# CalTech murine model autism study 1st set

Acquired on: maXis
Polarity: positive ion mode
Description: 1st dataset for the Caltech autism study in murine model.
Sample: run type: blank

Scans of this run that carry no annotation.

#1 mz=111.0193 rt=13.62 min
strong (>30%): 97.010
medium (5-30%): 88.003 106.013 109.020

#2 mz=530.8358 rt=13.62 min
strong (>30%): 226.950
medium (5-30%): 80.946 90.974 107.967 158.962 159.971 175.951 216.924 223.872 234.894 292.967 318.791 361.229 361.858 394.875 478.041 527.154 529.317

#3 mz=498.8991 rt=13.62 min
strong (>30%): 158.964 226.951
medium (5-30%): 82.944 184.890 190.898 206.877 216.920 250.997 284.808 296.067 301.032 331.711 362.927 414.326 430.913 450.214 497.032 497.318

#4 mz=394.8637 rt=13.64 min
strong (>30%): 158.965 226.950
medium (5-30%): 82.947 90.974 92.977 107.969 126.055 135.000 188.911 214.999 233.916 254.039 280.348 324.819 347.050 379.097 379.310 393.217

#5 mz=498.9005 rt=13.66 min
strong (>30%): 226.950 362.923
medium (5-30%): 90.977 101.071 106.948 150.152 158.963 162.997 164.007 190.902 216.920 266.909 326.887 369.156 382.861 414.970 429.826 456.830

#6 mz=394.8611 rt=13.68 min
strong (>30%): 90.976 158.963 226.952
medium (5-30%): 80.947 96.923 165.923 168.023 210.882 216.927 228.955 244.961 257.135 260.819 270.882 270.984 299.955 321.021 359.142

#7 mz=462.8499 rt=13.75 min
strong (>30%): 158.964 226.950
medium (5-30%): 90.976 134.023 166.088 184.885 200.985 216.921 244.076 252.881 257.078 260.953 268.967 270.979 294.790 347.980 417.942 460.333

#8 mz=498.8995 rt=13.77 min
strong (>30%): 90.976 158.961 226.951 362.924
medium (5-30%): 159.971 167.007 190.894 206.894 208.889 214.106 227.959 240.986 290.983 294.009 324.922 368.999 432.836 497.315

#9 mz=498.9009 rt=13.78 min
strong (>30%): 226.952
medium (5-30%): 80.950 90.977 158.964 184.887 190.904 200.996 216.924 226.920 228.953 233.951 292.954 298.307 320.871 327.872 330.977 360.999 362.930

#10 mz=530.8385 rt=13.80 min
strong (>30%): 226.949
medium (5-30%): 135.004 158.965 189.933 221.180 226.901 324.791 324.885 362.929 381.796 392.310 392.797 394.845 407.303 484.012 485.172 487.909 505.822

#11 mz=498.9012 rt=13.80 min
strong (>30%): 226.951
medium (5-30%): 80.945 90.976 107.966 135.004 158.961 197.985 216.924 277.001 278.909 313.955 362.924 388.860 432.839 434.841 455.788 496.022 497.311

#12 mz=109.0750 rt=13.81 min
strong (>30%): 108.082 109.076
medium (5-30%): 107.966 108.945

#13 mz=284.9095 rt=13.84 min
strong (>30%): 80.948 90.975 216.921
medium (5-30%): 82.945 140.971 148.933 157.077 212.878 218.919 226.959 230.873 230.905 238.879 238.994 243.889 262.906 263.888 283.112

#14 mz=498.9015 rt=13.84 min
strong (>30%): 90.974 226.951 362.934
medium (5-30%): 158.939 158.966 162.999 184.888 202.900 267.061 275.872 314.888 327.819 330.973 332.828 363.925 430.912 463.267 496.834

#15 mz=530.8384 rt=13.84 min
strong (>30%): 226.949 362.927
medium (5-30%): 140.071 158.963 162.990 184.983 190.015 190.922 198.847 199.035 218.914 274.799 294.939 318.793 323.154 334.823 344.864 364.928

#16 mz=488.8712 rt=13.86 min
strong (>30%): 158.965 216.921 218.920 226.948 352.902 487.320
medium (5-30%): 80.947 90.962 90.976 107.964 162.992 353.793 354.876 402.837 420.822 420.889 446.817 486.346

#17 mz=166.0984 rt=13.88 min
strong (>30%): 166.099
medium (5-30%): 124.083 125.085 149.079 149.094 150.103

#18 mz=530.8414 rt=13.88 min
strong (>30%): 226.950
medium (5-30%): 82.943 90.976 158.962 161.017 184.891 190.019 210.891 211.999 218.912 315.959 316.936 343.226 361.048 362.918 428.874 460.962 487.831

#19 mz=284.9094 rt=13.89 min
strong (>30%): 80.948 216.920
medium (5-30%): 90.976 116.968 148.933 158.963 161.057 170.029 202.133 203.872 217.923 218.909 242.160 246.908 261.901 263.878 279.910 283.165

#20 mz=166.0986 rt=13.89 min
strong (>30%): 124.089 166.098
medium (5-30%): 79.058 83.059 123.094 125.078 126.075 135.077 147.954 149.079
weak (<5%): 81.039

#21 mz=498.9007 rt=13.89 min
strong (>30%): 90.976 158.963 226.951
medium (5-30%): 80.947 134.019 162.999 206.834 206.894 213.043 216.921 241.042 242.859 255.083 266.853 284.815 362.928 368.797 430.912

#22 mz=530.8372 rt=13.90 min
strong (>30%): 226.950
medium (5-30%): 90.978 158.963 184.888 200.947 216.927 218.921 227.961 266.849 267.065 325.889 362.928 392.932 462.772
weak (<5%): 80.950 229.024 365.883 404.351

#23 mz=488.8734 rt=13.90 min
strong (>30%): 90.976 158.958 216.923 226.951 352.902 487.325
medium (5-30%): 120.969 147.008 150.931 184.885 190.899 218.922 226.915 282.894 284.916 354.904 486.350 487.364

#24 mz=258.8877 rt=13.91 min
strong (>30%): 90.975
medium (5-30%): 96.014 132.986 162.130 190.024 216.143 233.093 257.103 257.127 257.170
weak (<5%): 133.008 188.116

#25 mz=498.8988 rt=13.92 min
strong (>30%): 158.964 226.950 362.926
medium (5-30%): 90.974 167.007 252.886 294.211 329.001 334.964 341.242 388.840 430.923 451.253 497.389
weak (<5%): 181.088 216.921 264.847 320.857

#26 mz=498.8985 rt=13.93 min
strong (>30%): 158.964 226.952
medium (5-30%): 80.946 82.947 170.029 205.065 252.874 294.934 298.953 301.897 320.866 361.968 362.924 386.855 406.933 430.917 432.923 432.996

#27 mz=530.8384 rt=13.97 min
strong (>30%): 226.952
medium (5-30%): 80.947 90.976 158.962 211.984 216.918 227.953 266.845 267.984 298.970 359.961 362.927 383.958 394.880 405.933
weak (<5%): 323.940 342.877 395.121

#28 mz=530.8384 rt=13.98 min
strong (>30%): 226.950
medium (5-30%): 82.944 90.976 158.966 190.894 191.925 206.889 253.043 300.217 312.377 325.990 334.917 362.922 404.946
weak (<5%): 190.025 216.934 244.937 274.810

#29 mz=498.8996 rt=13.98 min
strong (>30%): 90.976 158.964 226.950 362.922
medium (5-30%): 80.948 82.946 150.933 184.889 226.878 260.951 294.935 298.979 330.991 360.010 428.992 443.027 456.834 469.848

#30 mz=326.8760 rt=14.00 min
strong (>30%): 90.976 158.964
medium (5-30%): 91.979 125.978 134.999 190.900 216.929 218.921 240.875 243.882 259.911 260.947 261.831 261.888 263.888 267.060 281.914 325.321

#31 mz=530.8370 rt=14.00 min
strong (>30%): 226.950
medium (5-30%): 80.947 90.977 101.063 158.965 216.923 217.047 240.951 244.842 258.108 258.913 296.994 298.966 326.914 362.929 402.821 404.931 406.835

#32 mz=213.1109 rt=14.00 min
strong (>30%): 213.109
medium (5-30%): 97.093 173.096

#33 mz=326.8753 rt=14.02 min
strong (>30%): 90.976 158.963
medium (5-30%): 92.978 107.966 118.966 134.983 165.002 192.872 216.920 218.916 229.887 233.900 256.811 258.956 261.901 284.907 286.986 325.126

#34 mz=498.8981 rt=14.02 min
strong (>30%): 80.945 226.949 362.923
medium (5-30%): 90.977 144.167 158.953 163.003 205.012 216.916 230.906 242.850 242.945 294.934 309.178 328.990 345.947 430.912 432.920

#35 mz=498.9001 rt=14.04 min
strong (>30%): 226.952
medium (5-30%): 90.975 107.960 150.995 158.965 163.001 167.007 200.956 216.928 217.928 230.988 269.906 294.938 296.862 342.871 362.925 428.931 430.911

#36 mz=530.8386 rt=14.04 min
strong (>30%): 226.951
medium (5-30%): 80.947 90.978 104.006 132.988 135.007 158.964 162.998 167.000 185.002 227.954 251.958 260.144 270.983 353.078 359.954 362.922 379.811

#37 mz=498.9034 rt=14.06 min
strong (>30%): 226.952
medium (5-30%): 82.945 90.975 158.964 190.025 216.923 226.919 227.957 294.940 362.930 497.230
weak (<5%): 80.941 195.008 252.867 343.842 429.833 433.920 460.833

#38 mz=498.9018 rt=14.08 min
strong (>30%): 158.962 226.951 362.922
medium (5-30%): 90.975 163.001 199.988 202.899 206.887 216.929 228.954 252.884 294.929 303.905 320.868 361.856 413.898 430.924 458.047

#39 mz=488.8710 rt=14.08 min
strong (>30%): 158.960 226.950 487.323
medium (5-30%): 90.974 148.940 184.891 216.924 217.981 218.919 236.063 284.906 296.985 318.847 352.903 354.853 420.889 445.021 486.341

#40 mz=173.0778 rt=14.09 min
strong (>30%): 173.079
medium (5-30%): 130.060 133.927

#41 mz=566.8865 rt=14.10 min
strong (>30%): 158.964 226.948 362.926
medium (5-30%): 80.947 90.975 135.001 140.067 162.996 184.892 264.904 270.984 282.275 310.310 400.825 429.837 430.912 498.927 564.341

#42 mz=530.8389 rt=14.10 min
strong (>30%): 90.975 158.962 226.952
medium (5-30%): 108.043 158.922 190.023 191.914 216.916 227.933 243.949 256.949 273.057 362.924 392.800 402.270 412.970 486.917 529.334

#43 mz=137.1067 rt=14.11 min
strong (>30%): 137.107
weak (<5%): 80.948

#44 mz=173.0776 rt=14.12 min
strong (>30%): 173.077
medium (5-30%): 84.888 130.060 134.084
weak (<5%): 150.914

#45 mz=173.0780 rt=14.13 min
strong (>30%): 173.075
medium (5-30%): 90.974 130.059 132.080

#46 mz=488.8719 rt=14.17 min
strong (>30%): 158.963 216.921 226.952 487.331
medium (5-30%): 80.947 90.974 138.909 150.936 206.893 218.923 286.185 350.998 352.899 354.898 355.990 362.826 372.913 486.340

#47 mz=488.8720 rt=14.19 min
strong (>30%): 90.976 158.963 216.920 226.948 352.801 352.902 487.320
medium (5-30%): 162.988 184.887 190.895 206.893 291.870 318.844 354.080 362.930 420.882 422.874 487.283

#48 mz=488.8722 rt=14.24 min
strong (>30%): 216.923 226.952
medium (5-30%): 90.973 147.017 158.962 184.891 218.917 284.912 300.971 350.014 352.900 354.890 362.925 363.936 374.897 378.823 486.353 487.326

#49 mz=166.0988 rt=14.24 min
strong (>30%): 124.085 166.100
medium (5-30%): 82.944 120.083 125.081 148.088 155.977

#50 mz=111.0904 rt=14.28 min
strong (>30%): 111.092
medium (5-30%): 88.006 106.007 109.021

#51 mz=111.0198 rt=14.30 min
strong (>30%): 88.005
medium (5-30%): 102.956

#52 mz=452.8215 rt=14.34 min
strong (>30%): 80.947 90.975 158.965 216.921 226.950
medium (5-30%): 82.944 148.936 217.079 218.919 242.850 252.873 314.870 323.887 324.826 332.908 337.841 382.972 386.931

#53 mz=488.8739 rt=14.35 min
strong (>30%): 90.976 158.964 216.923 218.921 226.950 352.897 420.878 487.328
medium (5-30%): 80.951 107.962 162.992 190.905 200.854 242.847 250.926 284.912 316.848 421.250

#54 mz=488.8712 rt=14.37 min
strong (>30%): 90.978 158.965 216.922 226.954 352.897 487.326
medium (5-30%): 80.946 150.933 159.007 184.891 218.919 249.990 269.952 295.089 296.847 353.905 354.889 420.824

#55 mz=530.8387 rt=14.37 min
strong (>30%): 90.975 158.963 226.950
medium (5-30%): 147.028 162.999 184.889 198.863 213.022 215.807 216.915 262.129 294.932 362.919 364.948 392.899 408.937 471.726 528.321

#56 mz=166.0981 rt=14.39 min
strong (>30%): 166.099
medium (5-30%): 80.949 83.058 85.038 109.076 124.069 124.091 125.075 126.059 126.078 148.076 148.094 151.010

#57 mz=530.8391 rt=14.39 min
strong (>30%): 226.951
medium (5-30%): 90.976 140.906 158.964 177.013 216.921 259.923 292.958 315.947 316.796 335.035 353.990 355.400 360.974 362.917 378.312 396.924 397.241

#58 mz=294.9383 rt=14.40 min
strong (>30%): 90.976 158.964 226.950
medium (5-30%): 159.968
weak (<5%): 179.067

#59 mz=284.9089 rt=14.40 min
strong (>30%): 80.947 82.944 158.962 216.924
medium (5-30%): 90.974 168.039 189.114 192.871 194.869 215.890 216.084 218.918 226.995 232.865 234.895 240.915 281.892 283.148

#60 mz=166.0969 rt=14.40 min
strong (>30%): 166.098
medium (5-30%): 80.947 82.941 83.060 107.059 121.971 124.087 125.079 148.083 149.082

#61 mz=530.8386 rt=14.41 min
strong (>30%): 90.976 158.964 226.953
medium (5-30%): 80.945 82.944 132.985 169.999 190.890 204.990 206.892 216.923 217.926 318.818 362.926 394.902 396.906 444.781 529.326

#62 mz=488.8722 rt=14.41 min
strong (>30%): 80.948 158.961 216.922 218.915 226.952 352.895
medium (5-30%): 82.932 82.948 90.975 204.947 286.978 354.870 362.933 420.881 421.875 422.882 486.346 487.328

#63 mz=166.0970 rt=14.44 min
strong (>30%): 124.085 125.071 125.079
medium (5-30%): 80.946 83.058 111.985 126.108 148.087 156.125

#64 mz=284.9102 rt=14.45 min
strong (>30%): 80.947 216.922
medium (5-30%): 82.944 90.972 148.933 172.115 216.029 226.953 230.861 243.153 243.289 243.883 244.892 261.888 261.996 266.178 279.913 281.904

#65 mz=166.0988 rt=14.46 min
strong (>30%): 124.085 166.098
medium (5-30%): 107.058 121.975 124.113 136.095 148.075 151.011
weak (<5%): 164.104

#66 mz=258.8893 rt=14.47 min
strong (>30%): 90.976
medium (5-30%): 134.015 140.904 160.098 175.109 190.019 192.878 214.102 217.110 241.136 244.059 257.172 257.235

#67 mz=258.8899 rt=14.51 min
strong (>30%): 90.976
medium (5-30%): 132.987 190.018 190.906 203.069 213.115 218.013 227.140 238.009 240.176 241.097 257.140 257.195

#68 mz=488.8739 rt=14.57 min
strong (>30%): 80.946 90.975 158.963 216.921 226.952 352.894 420.890 487.321
medium (5-30%): 82.945 172.010 184.879 208.894 218.920 284.815 284.909 309.000 311.070 408.139

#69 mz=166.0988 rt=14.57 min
strong (>30%): 124.086 125.082 166.098
medium (5-30%): 80.946 82.941 83.061 109.051 138.101 148.086 149.079 150.068
weak (<5%): 91.039

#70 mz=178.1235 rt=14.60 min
strong (>30%): 178.125
medium (5-30%): 119.048 120.044 120.082 138.103 150.103 171.955
weak (<5%): 121.100

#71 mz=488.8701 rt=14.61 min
strong (>30%): 90.975 158.964 216.921 226.950 352.898 420.882 487.328
medium (5-30%): 80.947 218.891 229.082 246.835 284.880 284.908 352.802 353.803 420.838 441.231 486.414

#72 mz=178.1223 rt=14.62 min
strong (>30%): 178.120
medium (5-30%): 119.049
weak (<5%): 109.077 120.079 137.091 138.105 160.088 162.105

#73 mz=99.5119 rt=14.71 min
strong (>30%): 88.003 97.009
medium (5-30%): 77.995 79.000 87.002 90.950 98.008
weak (<5%): 77.987

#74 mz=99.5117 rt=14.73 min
strong (>30%): 88.003 97.009
medium (5-30%): 78.997 87.003 96.964 98.006
weak (<5%): 90.996
